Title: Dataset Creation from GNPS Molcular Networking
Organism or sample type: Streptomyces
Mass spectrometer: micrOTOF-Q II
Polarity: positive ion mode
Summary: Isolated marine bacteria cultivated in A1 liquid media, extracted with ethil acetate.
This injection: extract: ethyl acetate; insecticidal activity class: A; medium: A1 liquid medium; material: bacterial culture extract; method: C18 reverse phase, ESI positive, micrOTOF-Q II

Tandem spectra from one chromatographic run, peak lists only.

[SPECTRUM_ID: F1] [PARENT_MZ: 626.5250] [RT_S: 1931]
# Peak m/z,RelativeIntensity
133.081,693
327.200,714
327.322,638
355.065,334
371.095,404
371.227,7129
372.230,1326
609.490,10000
610.492,4363
611.489,623
624.511,341
626.516,9092
END

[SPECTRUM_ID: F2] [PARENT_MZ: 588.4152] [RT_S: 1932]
# Peak m/z,RelativeIntensity
105.030,2445
121.026,10000
122.029,1165
130.150,718
149.061,1522
165.054,1220
297.129,2336
301.273,712
341.160,1105
387.198,960
403.198,2228
404.200,1431
451.351,2162
571.390,2010
572.411,858
575.463,779
585.444,749
586.433,4312
END

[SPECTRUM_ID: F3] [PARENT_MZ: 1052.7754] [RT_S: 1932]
# Peak m/z,RelativeIntensity
111.108,66
112.115,61
113.052,62
117.088,210
131.065,77
133.083,251
291.245,66
307.243,61
413.361,64
485.301,64
539.688,64
541.349,88
557.921,64
581.411,61
1035.720,145
1036.724,110
1046.976,64
1052.761,10000
END

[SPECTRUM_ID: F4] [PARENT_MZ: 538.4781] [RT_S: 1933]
# Peak m/z,RelativeIntensity
283.176,815
284.327,371
298.345,456
521.441,564
536.609,10000
END

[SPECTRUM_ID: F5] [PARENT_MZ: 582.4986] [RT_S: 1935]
# Peak m/z,RelativeIntensity
133.082,716
283.171,630
327.200,10000
328.203,1852
371.216,419
371.347,552
407.333,509
565.464,8608
566.465,3992
567.472,687
580.570,872
582.492,4102
END

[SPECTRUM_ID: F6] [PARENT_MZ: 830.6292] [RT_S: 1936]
# Peak m/z,RelativeIntensity
129.088,1076
133.082,1332
143.105,10000
144.110,1819
270.701,704
301.278,1191
309.194,1012
321.244,730
382.832,692
462.399,832
471.130,769
473.099,769
539.428,884
813.541,1358
814.572,2011
815.614,1012
816.628,1421
817.600,922
END

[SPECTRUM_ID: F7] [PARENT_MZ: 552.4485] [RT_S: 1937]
# Peak m/z,RelativeIntensity
115.071,667
129.089,10000
130.092,798
283.168,427
298.346,352
301.268,337
367.224,409
451.357,380
517.444,342
535.431,717
549.604,442
550.623,3528
552.443,7280
END

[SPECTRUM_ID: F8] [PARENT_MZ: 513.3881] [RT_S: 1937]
# Peak m/z,RelativeIntensity
117.093,1775
133.087,4800
265.158,2751
309.183,3398
313.307,6436
327.195,8623
353.225,3301
371.227,2036
384.238,2861
397.245,2737
459.277,3879
471.102,5820
473.106,4072
495.386,10000
496.381,4883
503.292,2118
511.379,2311
513.395,6230
END

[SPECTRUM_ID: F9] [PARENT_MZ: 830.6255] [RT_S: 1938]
# Peak m/z,RelativeIntensity
109.095,282
133.088,404
143.111,2069
144.105,505
291.228,298
308.232,266
313.306,250
389.317,410
407.265,245
471.094,1144
473.110,457
539.424,314
734.167,282
771.196,287
814.603,511
815.591,718
817.593,341
830.619,10000
END

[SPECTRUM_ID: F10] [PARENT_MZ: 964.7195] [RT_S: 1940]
# Peak m/z,RelativeIntensity
97.109,1660
114.118,1858
117.080,3439
133.086,4742
227.762,1660
283.310,1898
305.233,1739
307.180,1818
367.841,2094
486.316,1581
597.543,1502
623.486,1581
723.595,1700
854.567,1542
947.693,3676
948.685,10000
949.725,3083
961.334,1739
END

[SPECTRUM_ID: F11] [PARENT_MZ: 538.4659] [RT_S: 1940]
# Peak m/z,RelativeIntensity
283.172,2410
284.326,393
298.342,490
521.438,1625
522.442,516
536.609,10000
END

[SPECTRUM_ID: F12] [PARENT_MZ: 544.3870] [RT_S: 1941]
# Peak m/z,RelativeIntensity
105.031,5477
106.040,598
121.028,10000
122.031,705
123.037,511
133.080,598
149.066,755
165.048,1790
359.171,1434
360.173,729
377.331,561
407.340,1827
408.339,623
409.354,517
527.371,1622
541.419,817
542.420,2008
542.567,1584
END

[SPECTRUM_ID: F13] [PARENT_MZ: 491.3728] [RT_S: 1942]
# Peak m/z,RelativeIntensity
97.096,1115
111.121,947
133.086,1156
239.163,836
313.304,836
377.216,989
427.357,1254
433.376,1017
441.363,850
454.353,1156
455.333,905
457.380,850
459.263,1406
477.421,10000
478.419,1476
481.251,1337
488.424,989
489.331,4109
END

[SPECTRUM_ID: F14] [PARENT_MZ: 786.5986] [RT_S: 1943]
# Peak m/z,RelativeIntensity
133.082,68
143.105,1195
144.109,143
301.266,95
309.185,69
319.200,53
341.334,53
601.380,51
769.579,134
770.576,169
771.578,141
772.567,56
773.542,79
786.588,10000
END

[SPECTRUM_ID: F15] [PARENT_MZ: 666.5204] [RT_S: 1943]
# Peak m/z,RelativeIntensity
95.081,667
109.101,843
137.093,234
283.284,273
301.279,321
311.294,573
312.292,225
327.203,540
341.340,491
342.340,281
415.249,1909
495.388,1560
496.385,643
649.493,395
650.529,229
653.518,1779
664.508,325
666.512,10000
END

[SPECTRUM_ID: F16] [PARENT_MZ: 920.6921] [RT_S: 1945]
# Peak m/z,RelativeIntensity
117.085,3208
131.069,3208
133.087,5596
147.056,2686
309.189,2686
311.290,2686
332.325,3208
341.345,3955
353.807,3582
490.453,2837
515.469,2910
553.566,3059
580.287,4180
729.598,3359
893.490,4104
904.660,5000
905.676,10000
918.164,2761
END

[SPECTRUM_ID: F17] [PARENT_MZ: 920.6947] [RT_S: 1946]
# Peak m/z,RelativeIntensity
133.080,7446
134.081,1438
309.183,1630
317.228,1310
341.349,1917
345.297,1693
369.359,1406
399.247,1373
409.296,1757
530.322,1470
609.568,1438
789.363,1342
844.934,1501
896.072,1373
904.640,3066
905.653,10000
906.666,4441
916.831,2236
END

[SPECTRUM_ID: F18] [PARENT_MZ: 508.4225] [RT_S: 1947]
# Peak m/z,RelativeIntensity
115.071,412
129.089,10000
130.090,808
297.275,1697
301.264,303
407.332,426
491.391,370
506.456,601
508.426,1914
END

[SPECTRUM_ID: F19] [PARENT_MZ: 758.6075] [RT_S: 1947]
# Peak m/z,RelativeIntensity
117.094,410
133.085,572
143.109,438
309.191,708
327.321,433
353.231,313
369.375,450
371.353,689
503.306,1961
504.299,629
741.571,10000
742.573,2979
743.586,1044
755.579,313
756.578,6927
END

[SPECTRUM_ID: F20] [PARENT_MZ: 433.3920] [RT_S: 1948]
# Peak m/z,RelativeIntensity
117.065,1376
260.132,1347
264.174,1376
277.212,2263
282.184,1376
290.184,2321
291.191,2092
294.230,1175
295.233,1432
309.264,1261
320.229,1175
321.258,1404
346.293,1289
376.314,1261
388.386,1376
416.315,2751
431.167,1432
431.342,10000
END

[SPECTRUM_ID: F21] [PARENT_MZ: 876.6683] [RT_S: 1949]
# Peak m/z,RelativeIntensity
133.087,1246
307.272,1930
309.281,1123
311.333,1210
313.305,2018
314.298,1456
357.339,1438
398.249,1140
471.102,9771
473.098,1913
490.436,1158
819.165,1176
860.640,6982
861.638,10000
862.642,4861
863.672,1228
872.632,1316
876.662,5020
END

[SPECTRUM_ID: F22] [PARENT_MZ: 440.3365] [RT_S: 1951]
# Peak m/z,RelativeIntensity
105.032,10000
106.033,948
149.061,978
405.339,321
421.344,620
422.334,616
438.388,1986
END

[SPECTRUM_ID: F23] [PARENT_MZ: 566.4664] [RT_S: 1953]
# Peak m/z,RelativeIntensity
95.076,1083
107.079,817
129.090,6460
309.275,1958
327.200,1992
367.242,933
371.228,992
503.449,1000
531.471,2341
533.449,992
547.435,1108
548.473,867
549.460,1025
550.450,1075
551.453,1801
563.399,842
564.596,5552
566.467,10000
END

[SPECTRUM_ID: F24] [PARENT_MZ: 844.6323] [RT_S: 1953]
# Peak m/z,RelativeIntensity
133.080,2211
143.107,3272
283.252,2488
337.218,1889
344.173,3915
357.341,1843
385.293,2949
473.105,2533
547.311,1981
559.433,1889
574.401,3041
591.373,2120
771.702,2028
828.604,1843
829.634,10000
830.619,5024
831.659,2581
840.377,1797
END

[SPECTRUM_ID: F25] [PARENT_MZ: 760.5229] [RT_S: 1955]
# Peak m/z,RelativeIntensity
149.025,526
311.330,373
369.366,425
503.301,931
741.564,2224
742.565,1423
743.564,480
757.570,561
758.595,10000
END

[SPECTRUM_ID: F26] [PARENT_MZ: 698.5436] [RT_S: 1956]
# Peak m/z,RelativeIntensity
117.093,111
129.083,133
143.105,1606
144.107,239
257.242,78
275.183,216
301.267,133
309.278,138
319.228,62
451.288,54
503.308,98
513.325,147
681.512,277
682.520,220
683.521,231
685.515,134
696.529,97
698.539,10000
END

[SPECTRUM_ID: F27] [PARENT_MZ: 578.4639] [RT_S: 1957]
# Peak m/z,RelativeIntensity
95.080,2277
109.099,1885
133.083,681
155.104,602
283.176,532
301.272,661
311.289,622
327.201,4270
331.206,723
393.252,528
407.335,10000
408.332,3208
561.437,1353
565.464,4451
575.425,512
576.398,532
576.547,802
578.457,8047
END

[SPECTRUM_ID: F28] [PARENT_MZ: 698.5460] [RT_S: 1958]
# Peak m/z,RelativeIntensity
117.088,54
143.107,1472
144.109,145
275.188,123
301.268,83
309.278,98
319.208,66
513.323,126
681.511,305
682.516,111
683.517,120
685.498,83
696.519,131
698.539,10000
END

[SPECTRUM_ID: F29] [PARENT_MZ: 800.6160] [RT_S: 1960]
# Peak m/z,RelativeIntensity
111.109,1221
133.088,2417
141.170,1314
143.105,2066
144.117,1549
262.259,1150
284.291,1245
310.191,1291
311.309,2090
328.746,1549
341.344,1525
370.360,1831
415.371,1667
476.404,1408
547.318,2183
783.582,2043
785.601,10000
786.606,3238
END

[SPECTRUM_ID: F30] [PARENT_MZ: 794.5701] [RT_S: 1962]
# Peak m/z,RelativeIntensity
110.100,264
269.700,331
279.129,276
299.738,270
311.319,257
316.198,270
337.224,239
341.342,319
353.214,239
369.374,502
371.373,306
374.766,294
420.253,294
588.497,306
605.588,251
700.529,245
715.558,239
794.569,10000
END

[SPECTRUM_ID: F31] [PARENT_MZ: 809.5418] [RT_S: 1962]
# Peak m/z,RelativeIntensity
115.080,1063
117.089,1865
125.130,1041
283.264,1432
291.716,1041
311.345,2256
328.267,1301
350.756,1085
354.218,1085
369.373,3428
412.479,1041
427.415,1388
472.297,1041
511.274,1128
677.589,1041
793.663,1541
794.658,1259
809.548,10000
END

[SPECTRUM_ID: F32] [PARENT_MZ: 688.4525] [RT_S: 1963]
# Peak m/z,RelativeIntensity
301.270,2199
339.274,3539
421.292,10000
422.303,1929
447.258,2049
461.327,5334
493.384,5634
503.294,2049
559.382,3509
617.394,6025
635.415,7595
636.412,4519
637.435,1899
645.893,2485
653.425,2440
654.430,2290
671.496,7925
672.501,2395
END

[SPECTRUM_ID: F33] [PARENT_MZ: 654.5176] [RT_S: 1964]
# Peak m/z,RelativeIntensity
117.089,60
129.089,74
143.107,1621
144.111,157
275.184,255
301.278,137
302.266,57
309.276,307
319.219,72
469.290,196
539.411,74
637.481,259
638.488,97
639.498,154
640.494,83
641.487,68
652.490,106
654.511,10000
END

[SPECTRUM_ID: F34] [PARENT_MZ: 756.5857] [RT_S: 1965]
# Peak m/z,RelativeIntensity
117.088,151
133.084,266
143.103,419
271.257,116
275.195,252
291.203,155
309.270,183
341.344,165
371.359,332
503.295,464
540.893,147
629.933,130
739.576,439
741.574,838
742.570,555
753.550,246
754.570,787
756.580,10000
END

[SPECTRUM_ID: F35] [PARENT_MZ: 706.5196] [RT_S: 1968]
# Peak m/z,RelativeIntensity
130.152,142
271.182,166
311.318,149
369.379,135
686.532,309
687.534,418
702.572,122
703.550,821
704.534,556
704.777,156
704.956,165
706.513,10000
END

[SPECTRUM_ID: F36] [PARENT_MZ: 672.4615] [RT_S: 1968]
# Peak m/z,RelativeIntensity
149.021,1615
150.023,445
283.257,643
301.268,566
309.183,948
327.323,416
369.375,576
371.234,720
415.251,6377
416.251,1987
459.280,469
653.514,6528
654.516,3110
655.514,953
656.456,503
669.537,1039
670.542,10000
672.470,8389
END

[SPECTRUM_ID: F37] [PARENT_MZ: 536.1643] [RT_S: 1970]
# Peak m/z,RelativeIntensity
281.047,1786
283.039,980
283.174,10000
299.058,6255
300.059,2396
301.057,705
344.973,686
367.992,553
415.033,2690
416.035,1075
417.038,743
503.106,3054
503.439,562
504.105,936
505.109,822
521.440,5249
522.432,1390
534.475,869
END

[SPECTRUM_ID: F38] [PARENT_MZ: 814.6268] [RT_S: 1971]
# Peak m/z,RelativeIntensity
283.301,6523
290.255,3221
301.277,4236
319.287,3305
355.352,4067
362.136,3390
369.379,3305
380.336,3390
430.499,3134
473.423,3558
509.350,3898
578.439,3390
604.510,4744
645.467,3390
661.501,5849
662.482,3390
797.599,6523
798.626,10000
END

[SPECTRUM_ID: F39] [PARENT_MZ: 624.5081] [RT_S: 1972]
# Peak m/z,RelativeIntensity
101.061,440
133.085,521
143.109,1207
301.275,967
309.192,1213
311.303,458
327.204,623
327.316,435
328.317,778
371.226,9707
372.229,887
425.279,898
607.468,1287
609.488,10000
610.495,3335
622.497,812
622.597,767
624.500,9556
END

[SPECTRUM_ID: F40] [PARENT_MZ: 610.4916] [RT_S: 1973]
# Peak m/z,RelativeIntensity
133.083,464
143.106,3083
144.114,247
275.185,283
301.268,293
309.195,260
313.306,936
314.313,249
327.194,353
357.332,621
371.226,1226
372.234,380
425.271,386
551.447,316
593.461,490
595.474,6909
596.479,1995
610.486,10000
END

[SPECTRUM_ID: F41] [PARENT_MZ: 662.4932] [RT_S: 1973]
# Peak m/z,RelativeIntensity
291.205,139
313.254,112
407.295,144
417.257,143
447.295,119
642.509,389
643.533,139
659.536,439
660.522,240
660.867,171
662.486,10000
END

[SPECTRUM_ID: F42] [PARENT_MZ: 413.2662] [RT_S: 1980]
# Peak m/z,RelativeIntensity
262.129,1272
301.156,2018
302.122,746
312.286,1404
351.313,1184
393.291,1316
411.347,3333
413.268,10000
END

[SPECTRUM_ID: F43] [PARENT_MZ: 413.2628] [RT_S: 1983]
# Peak m/z,RelativeIntensity
287.166,389
299.780,97
300.733,208
301.138,958
302.135,1111
314.148,125
329.916,528
342.163,347
345.171,153
349.348,389
349.901,208
366.931,208
411.342,1708
413.263,10000
END

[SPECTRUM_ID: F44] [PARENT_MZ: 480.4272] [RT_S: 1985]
# Peak m/z,RelativeIntensity
97.095,395
133.085,1417
283.168,355
313.312,1207
357.336,403
419.374,573
463.398,10000
464.400,3044
465.410,620
END

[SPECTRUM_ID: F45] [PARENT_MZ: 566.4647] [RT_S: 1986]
# Peak m/z,RelativeIntensity
133.083,674
143.108,1963
283.175,399
301.273,305
313.309,1737
314.311,496
327.198,3030
357.336,1366
381.244,359
451.358,447
463.397,387
549.431,611
551.449,10000
552.455,2208
564.632,496
566.461,6084
END

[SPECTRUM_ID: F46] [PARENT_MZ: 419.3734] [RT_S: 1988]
# Peak m/z,RelativeIntensity
101.053,1346
129.094,10000
260.220,1462
279.202,1539
291.216,1616
293.237,1846
295.227,2346
302.094,1846
304.207,2154
304.279,1423
322.233,1654
326.249,1462
347.260,1770
348.311,1462
365.292,3232
390.294,1577
402.314,1346
417.414,3617
END

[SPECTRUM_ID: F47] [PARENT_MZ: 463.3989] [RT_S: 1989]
# Peak m/z,RelativeIntensity
109.095,1762
133.095,1850
141.118,1585
279.198,2555
283.263,3479
313.307,1497
314.312,1850
357.341,1454
389.365,1718
401.362,1409
402.287,1409
419.379,3259
423.160,1850
430.345,1409
444.317,1630
445.370,1762
460.387,2732
461.395,10000
END

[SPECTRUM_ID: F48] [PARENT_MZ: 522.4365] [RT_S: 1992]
# Peak m/z,RelativeIntensity
99.075,340
129.086,461
143.105,10000
144.124,677
270.289,356
283.171,2300
301.277,541
313.305,760
357.331,431
407.333,1464
408.332,522
463.385,889
481.363,348
505.414,809
507.422,4875
508.425,1142
520.469,1071
522.442,3135
END

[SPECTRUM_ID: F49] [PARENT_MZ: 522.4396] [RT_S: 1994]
# Peak m/z,RelativeIntensity
129.085,339
133.089,434
143.106,10000
144.109,875
145.106,403
270.307,397
283.174,657
337.225,481
407.329,347
505.418,486
506.396,512
507.422,1705
520.472,1057
522.441,4019
END

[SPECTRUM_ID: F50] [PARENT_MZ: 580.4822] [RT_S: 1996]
# Peak m/z,RelativeIntensity
143.104,2812
283.171,1188
283.248,1079
327.199,8315
327.310,772
371.341,851
381.245,1772
408.323,732
433.374,842
545.468,802
561.474,980
563.445,1406
564.509,772
565.463,7275
566.474,2346
578.369,812
578.640,3098
580.476,10000
END

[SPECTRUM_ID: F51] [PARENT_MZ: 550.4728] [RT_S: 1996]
# Peak m/z,RelativeIntensity
296.332,782
298.344,10000
299.346,1691
533.440,531
END

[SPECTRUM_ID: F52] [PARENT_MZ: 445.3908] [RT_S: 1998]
# Peak m/z,RelativeIntensity
274.157,569
286.146,853
288.200,455
288.251,484
290.182,484
291.290,683
293.229,540
316.190,540
319.223,612
386.305,484
389.305,498
415.196,626
416.316,583
417.324,427
426.349,441
429.377,469
442.423,683
443.338,10000
END

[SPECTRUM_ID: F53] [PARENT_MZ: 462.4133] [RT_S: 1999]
# Peak m/z,RelativeIntensity
102.121,606
151.087,741
276.161,589
277.232,808
288.775,623
290.187,741
315.301,657
340.312,875
346.234,555
359.250,606
383.137,606
415.233,673
419.292,657
445.381,10000
446.389,2037
447.379,741
459.381,741
460.386,6230
END

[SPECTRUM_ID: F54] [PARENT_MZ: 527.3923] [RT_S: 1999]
# Peak m/z,RelativeIntensity
105.069,318
117.085,379
130.162,804
132.154,440
283.173,1289
309.194,371
313.317,334
327.203,1289
358.373,569
473.406,326
507.422,1311
508.436,470
509.407,1804
510.404,940
524.504,660
525.382,1084
525.611,645
527.390,10000
END

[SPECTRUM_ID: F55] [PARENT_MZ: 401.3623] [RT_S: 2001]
# Peak m/z,RelativeIntensity
97.091,1097
103.074,488
114.116,1488
272.068,903
299.251,585
310.274,585
312.169,1024
318.279,927
341.190,805
352.251,707
358.235,903
367.238,1342
380.191,951
382.344,781
385.321,1219
397.320,927
399.311,10000
399.667,829
END

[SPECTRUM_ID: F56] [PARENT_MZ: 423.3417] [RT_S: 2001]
# Peak m/z,RelativeIntensity
97.097,159
101.060,159
113.129,155
133.083,429
146.005,155
284.247,152
294.116,152
301.279,200
341.265,170
364.297,163
365.314,310
378.296,177
380.248,229
391.353,166
406.302,166
407.331,273
421.387,310
423.343,10000
END

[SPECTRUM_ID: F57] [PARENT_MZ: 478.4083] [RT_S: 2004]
# Peak m/z,RelativeIntensity
133.083,786
143.105,10000
144.111,454
239.139,445
264.171,710
279.172,635
283.178,720
324.257,568
348.280,502
353.693,435
363.311,1903
364.320,805
403.250,663
439.120,1364
461.388,729
463.379,606
463.525,578
476.422,3457
END

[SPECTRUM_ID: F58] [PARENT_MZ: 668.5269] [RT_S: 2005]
# Peak m/z,RelativeIntensity
130.157,473
143.105,648
273.190,573
283.256,730
291.216,818
315.285,520
389.246,1338
390.248,485
407.341,730
415.247,981
429.304,1624
430.321,608
505.340,549
621.425,917
651.506,526
653.508,836
666.511,590
668.527,10000
END

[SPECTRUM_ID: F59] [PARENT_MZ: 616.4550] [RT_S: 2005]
# Peak m/z,RelativeIntensity
95.082,840
110.107,502
121.090,459
255.221,606
282.319,494
291.207,494
315.297,468
415.249,3195
416.261,520
472.341,494
485.383,623
596.520,494
597.451,1758
598.461,1524
600.448,866
613.452,961
614.481,3653
616.448,10000
END

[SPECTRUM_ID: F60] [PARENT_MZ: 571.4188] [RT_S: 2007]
# Peak m/z,RelativeIntensity
133.088,137
287.272,97
313.298,125
327.191,309
333.173,106
347.268,93
371.228,654
372.231,226
398.671,97
509.393,144
515.494,131
551.446,106
552.443,180
553.434,643
554.413,203
568.579,235
569.460,317
571.416,10000
END

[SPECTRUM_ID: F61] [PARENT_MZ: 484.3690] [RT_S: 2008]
# Peak m/z,RelativeIntensity
95.075,209
109.096,561
283.178,611
410.298,196
447.418,598
448.423,275
449.395,156
465.405,219
466.377,254
480.763,172
482.380,595
484.367,10000
END

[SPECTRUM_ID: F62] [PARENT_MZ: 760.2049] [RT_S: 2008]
# Peak m/z,RelativeIntensity
282.044,1034
285.004,2056
299.060,4978
311.325,867
355.064,3252
356.069,836
359.026,898
369.367,842
371.099,10000
372.101,2013
373.098,3289
427.428,1053
429.088,2600
430.091,1108
431.081,1270
757.605,2861
758.595,3523
760.197,5918
END

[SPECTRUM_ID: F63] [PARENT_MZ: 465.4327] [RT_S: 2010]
# Peak m/z,RelativeIntensity
95.082,2956
109.114,2365
115.056,2415
127.108,2267
137.136,2070
267.179,2365
273.264,2070
314.181,2512
321.225,2218
343.847,2464
379.223,2365
410.277,2661
433.390,2809
446.375,2267
447.401,10000
448.436,3104
451.344,4534
463.402,8622
END

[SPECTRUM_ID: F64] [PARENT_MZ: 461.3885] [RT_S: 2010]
# Peak m/z,RelativeIntensity
101.065,2315
107.071,1945
109.109,2825
131.158,1898
286.187,1945
311.293,5695
338.276,1898
347.169,2222
355.841,1991
363.293,1945
374.264,1945
390.308,1945
402.334,3009
404.234,2084
419.369,2315
423.149,3749
459.361,5185
461.390,10000
END

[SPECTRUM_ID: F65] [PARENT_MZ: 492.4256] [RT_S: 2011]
# Peak m/z,RelativeIntensity
95.084,1181
102.124,3975
130.159,1422
139.076,1470
143.102,2915
151.095,1109
266.188,1036
268.192,1012
270.306,2120
279.179,988
310.246,1157
324.226,1639
380.291,1060
392.344,1036
459.389,1663
474.490,1302
477.474,1880
490.427,10000
END

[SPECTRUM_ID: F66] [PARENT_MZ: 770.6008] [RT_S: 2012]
# Peak m/z,RelativeIntensity
157.123,3212
277.025,2190
307.249,2190
313.834,2117
338.299,2335
341.340,2556
342.335,2482
355.063,2482
369.371,2628
371.104,6792
428.424,1971
509.397,3102
576.445,2335
638.390,2372
672.505,2738
755.574,2300
767.502,2556
768.553,10000
END

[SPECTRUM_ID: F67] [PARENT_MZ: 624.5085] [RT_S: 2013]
# Peak m/z,RelativeIntensity
95.086,427
118.093,403
130.154,683
143.110,1885
283.290,605
284.265,419
371.223,442
377.182,629
377.337,458
425.272,1032
443.250,427
587.503,427
607.494,566
621.405,745
621.617,838
622.354,644
622.613,1281
624.499,10000
END

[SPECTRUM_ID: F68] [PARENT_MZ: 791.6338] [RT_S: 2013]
# Peak m/z,RelativeIntensity
130.154,8193
133.082,1089
311.325,6782
312.329,1626
313.198,1252
369.366,10000
370.363,2520
396.852,894
427.409,3137
428.416,1854
429.273,1399
429.417,992
464.896,927
485.469,1382
543.489,927
544.480,1512
676.599,959
774.567,1284
END

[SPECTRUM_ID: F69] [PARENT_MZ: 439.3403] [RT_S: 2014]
# Peak m/z,RelativeIntensity
133.077,289
195.943,309
275.232,262
283.174,329
302.275,322
311.005,275
340.116,302
342.261,651
343.288,275
351.308,268
377.316,316
403.373,275
421.350,926
425.287,322
437.004,363
437.378,1537
437.533,282
439.340,10000
END

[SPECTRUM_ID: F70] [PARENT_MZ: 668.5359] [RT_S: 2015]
# Peak m/z,RelativeIntensity
115.068,70
117.087,153
157.124,766
158.126,118
273.182,116
289.198,153
293.194,67
301.275,107
389.254,111
407.333,167
447.291,151
483.316,326
505.343,82
651.498,331
652.499,85
653.510,103
666.621,94
668.527,10000
END

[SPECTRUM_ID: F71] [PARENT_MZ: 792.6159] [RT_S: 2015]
# Peak m/z,RelativeIntensity
111.110,941
117.087,1047
125.130,500
130.159,10000
131.161,1489
311.328,2537
312.270,1805
316.220,624
341.324,692
369.364,1594
370.383,1470
373.244,557
382.754,509
427.413,1287
428.422,480
457.353,528
565.472,490
681.553,519
END

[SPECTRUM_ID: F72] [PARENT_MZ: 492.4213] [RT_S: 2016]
# Peak m/z,RelativeIntensity
97.099,1693
108.091,1628
109.059,1395
119.077,1429
125.086,1628
135.110,1528
143.109,6213
264.160,1362
324.282,1461
327.194,1362
344.230,1594
369.222,1727
379.286,1494
460.385,1926
474.412,1429
477.422,4350
490.302,1594
490.437,10000
END

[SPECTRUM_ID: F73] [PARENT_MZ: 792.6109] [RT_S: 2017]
# Peak m/z,RelativeIntensity
130.159,10000
131.162,857
311.324,498
369.367,1470
370.367,501
792.607,691
END

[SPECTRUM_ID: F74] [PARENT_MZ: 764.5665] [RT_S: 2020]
# Peak m/z,RelativeIntensity
101.067,3713
102.125,10000
103.126,817
283.263,605
309.283,565
311.325,447
369.370,1046
427.416,515
761.614,387
762.573,770
END
